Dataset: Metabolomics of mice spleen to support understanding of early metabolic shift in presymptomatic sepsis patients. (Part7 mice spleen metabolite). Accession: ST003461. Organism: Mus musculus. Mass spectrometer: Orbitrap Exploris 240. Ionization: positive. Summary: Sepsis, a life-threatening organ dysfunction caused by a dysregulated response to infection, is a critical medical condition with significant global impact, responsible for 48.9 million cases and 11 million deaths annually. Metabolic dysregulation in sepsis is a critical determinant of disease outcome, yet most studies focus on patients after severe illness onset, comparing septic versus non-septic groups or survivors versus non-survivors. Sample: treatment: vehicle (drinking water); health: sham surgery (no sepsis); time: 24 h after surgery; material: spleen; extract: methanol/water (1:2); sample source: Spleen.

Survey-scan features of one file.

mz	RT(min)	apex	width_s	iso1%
98.984	7.89	5.2e5	3	-
176.989	7.89	4.3e5	3	-
268.238	7.89	2.0e5	4	-
392.228	7.90	5.4e5	3	-
244.206	7.90	4.1e5	3	-
226.123	7.90	2.7e5	3	-
376.260	7.91	1.9e6	3	-
308.186	7.92	4.0e5	2	-
202.180	7.93	7.4e5	3	-
266.139	7.93	3.8e5	3	-
197.154	7.93	3.1e5	20	-
210.185	7.93	2.6e5	3	-
87.083	7.93	2.4e5	17	-
242.211	7.94	4.8e5	4	-
620.291	7.95	8.1e5	3	-
396.275	7.96	3.1e5	4	-
225.149	7.97	1.5e6	3	16
277.179	7.97	3.5e5	3	-
179.107	7.97	2.3e5	6	-
317.172	7.97	2.1e5	3	-
81.070	7.98	1.4e6	3	-
139.148	7.98	1.3e6	3	-
97.101	7.98	5.5e5	3	-
309.204	7.98	4.9e5	5	-
177.127	7.98	4.7e5	4	-
427.317	7.98	3.9e5	3	-
135.080	7.98	3.4e5	3	-
187.148	7.98	3.3e5	3	-
249.185	8.00	6.8e5	7	-
205.159	8.00	2.7e5	5	-
209.154	8.01	1.4e6	3	-
213.185	8.01	2.2e5	15	-
225.196	8.02	1.2e6	3	-
228.269	8.02	7.6e5	3	-
376.298	8.02	5.7e5	21	38
285.206	8.02	2.7e5	6	-
213.149	8.02	2.4e5	19	-
339.214	8.02	2.4e5	3	-
307.188	8.02	2.3e5	3	-
534.291	8.02	2.3e5	3	-
241.143	8.02	2.0e5	3	-
295.190	8.03	5.8e5	3	-
490.265	8.03	4.2e5	3	-
318.281	8.03	4.1e5	2	-
355.245	8.03	3.2e5	3	-
297.242	8.03	2.8e5	4	-
369.384	8.03	2.5e5	17	-
198.185	8.04	7.5e5	3	-
90.977	8.04	3.8e5	79	-
279.232	8.04	2.2e5	5	-
288.290	8.06	9.6e5	7	-
210.185	8.06	3.0e5	3	-
340.348	8.06	2.9e5	21	-
227.201	8.07	6.9e5	4	-
119.086	8.07	4.9e5	4	-
648.149	8.07	4.2e5	3	50
319.175	8.07	3.8e5	3	-
384.275	8.07	3.7e5	5	-
223.169	8.07	2.7e5	22	-
249.206	8.08	1.7e6	4	12
302.269	8.08	1.2e6	3	-
437.193	8.08	5.5e5	3	-
171.138	8.08	5.4e5	16	-
446.254	8.08	4.8e5	3	-
184.170	8.08	3.4e5	4	-
173.154	8.08	3.2e5	5	-
271.188	8.08	2.8e5	5	-
115.112	8.08	2.3e5	3	-
614.182	8.09	2.2e6	3	36
68.465	8.09	1.4e6	2	-
684.164	8.09	1.2e6	3	40
219.138	8.09	9.1e5	4	-
68.576	8.09	5.3e5	3	-
254.212	8.09	4.3e5	3	-
272.222	8.09	4.1e5	3	-
620.364	8.09	3.3e5	3	-
341.305	8.09	2.7e5	13	-
381.298	8.11	1.1e6	13	26
230.248	8.11	7.6e5	3	-
359.316	8.11	5.2e5	12	-
217.122	8.12	1.2e6	3	-
214.253	8.12	5.2e5	3	-
283.188	8.12	2.5e5	4	-
331.217	8.13	3.9e5	3	-
171.102	8.14	1.9e6	3	9
189.112	8.14	7.8e5	3	-
129.055	8.14	7.6e5	3	-
253.180	8.14	4.7e5	6	-
706.328	8.14	4.5e5	3	-
143.070	8.14	3.8e5	4	-
430.347	8.14	3.1e5	3	-
149.132	8.14	2.9e5	3	-
111.044	8.14	2.7e5	3	-
227.164	8.15	2.1e6	4	14
209.154	8.15	1.6e6	4	13
249.146	8.15	7.8e5	4	-
135.117	8.15	3.9e5	4	-
153.127	8.15	3.8e5	3	-
177.127	8.15	3.4e5	5	-
200.237	8.15	2.8e5	3	-
253.141	8.15	2.8e5	4	-
219.174	8.15	2.6e5	7	-
278.209	8.16	1.3e6	3	15
221.117	8.16	1.3e6	3	-
290.269	8.16	1.1e6	3	-
277.180	8.16	9.5e5	3	20
310.235	8.16	6.7e5	3	-
135.080	8.16	4.8e5	3	-
294.206	8.16	3.6e5	3	-
201.127	8.16	3.3e5	3	-
149.096	8.16	2.6e5	7	-
243.243	8.16	2.3e5	3	-
149.060	8.16	2.3e5	3	-
239.201	8.16	2.1e5	4	-
172.170	8.17	2.2e6	3	10
387.193	8.17	3.6e5	3	-
182.009	8.18	2.1e5	3	-
347.125	8.22	1.3e6	5	25
311.128	8.22	5.7e5	3	-
223.075	8.22	3.4e5	3	-
252.172	8.22	3.1e5	3	-
356.186	8.22	2.9e5	5	-
363.099	8.22	2.1e5	5	-
344.243	8.23	2.7e5	3	-
327.217	8.23	2.1e5	3	-
230.248	8.24	4.7e5	4	-
177.055	8.25	7.5e5	3	-
163.039	8.25	4.5e5	4	-
251.128	8.25	4.4e5	3	-
129.127	8.25	2.7e5	3	-
203.143	8.25	2.6e5	3	-
239.162	8.26	1.0e6	4	-
111.117	8.26	9.5e5	5	-
304.300	8.26	8.2e5	3	20
645.902	8.26	6.0e5	3	-
263.081	8.26	4.9e5	5	-
342.170	8.26	2.7e5	3	-
711.440	8.26	2.3e5	7	-
535.335	8.27	1.5e6	3	19
229.143	8.27	5.9e5	3	-
580.365	8.27	3.5e5	3	-
99.008	8.27	2.9e5	3	-
343.209	8.27	2.4e5	3	-
297.082	8.28	2.2e6	3	-
513.322	8.28	1.5e6	3	57
469.296	8.28	1.0e6	3	58
315.093	8.28	9.7e5	3	21
337.075	8.28	8.0e5	3	-
447.283	8.28	8.0e5	3	-
491.811	8.28	7.7e5	3	-
224.062	8.28	6.5e5	3	-
332.120	8.28	6.1e5	3	-
299.062	8.28	5.6e5	3	-
225.060	8.28	5.1e5	3	-
430.888	8.28	4.7e5	3	-
298.082	8.28	4.6e5	3	-
432.885	8.28	4.5e5	3	-
428.891	8.28	2.8e5	3	-
452.870	8.28	2.7e5	3	-
288.290	8.29	1.6e6	3	21
268.227	8.29	8.0e5	4	-
744.452	8.29	5.1e5	3	-
700.427	8.29	4.9e5	3	-
425.269	8.29	4.6e5	3	-
656.401	8.29	3.8e5	4	-
290.209	8.29	2.3e5	5	-
304.894	8.30	4.2e5	79	-
243.195	8.30	2.1e5	9	-
325.201	8.31	5.6e5	3	-
711.942	8.31	2.0e5	3	-
667.414	8.33	8.2e5	3	77
689.427	8.33	5.2e5	4	74
185.153	8.33	4.9e5	3	-
167.143	8.33	2.9e5	3	-
623.388	8.34	1.8e6	3	79
645.401	8.34	1.3e6	4	76
279.195	8.34	2.7e5	3	-
267.157	8.34	2.2e5	5	-
249.183	8.35	1.2e6	4	16
209.190	8.35	1.1e6	4	14
191.179	8.35	1.0e6	4	-
135.117	8.35	4.9e5	4	-
153.127	8.35	4.1e5	4	-
337.271	8.35	3.8e5	12	-
265.156	8.35	2.2e5	5	-
310.201	8.36	7.1e5	3	-
315.157	8.36	3.3e5	3	-
237.185	8.36	2.7e5	9	-
447.283	8.37	2.1e6	3	59
425.270	8.37	1.5e6	3	48
189.073	8.37	1.3e6	107	-
832.506	8.37	1.3e6	3	43
294.206	8.37	1.1e6	3	19
876.532	8.37	8.8e5	3	48
272.258	8.37	5.7e5	3	-
221.117	8.37	4.9e5	5	-
920.559	8.37	4.3e5	3	61
288.253	8.37	3.3e5	4	-
964.584	8.37	2.7e5	3	45
307.248	8.37	2.6e5	5	-
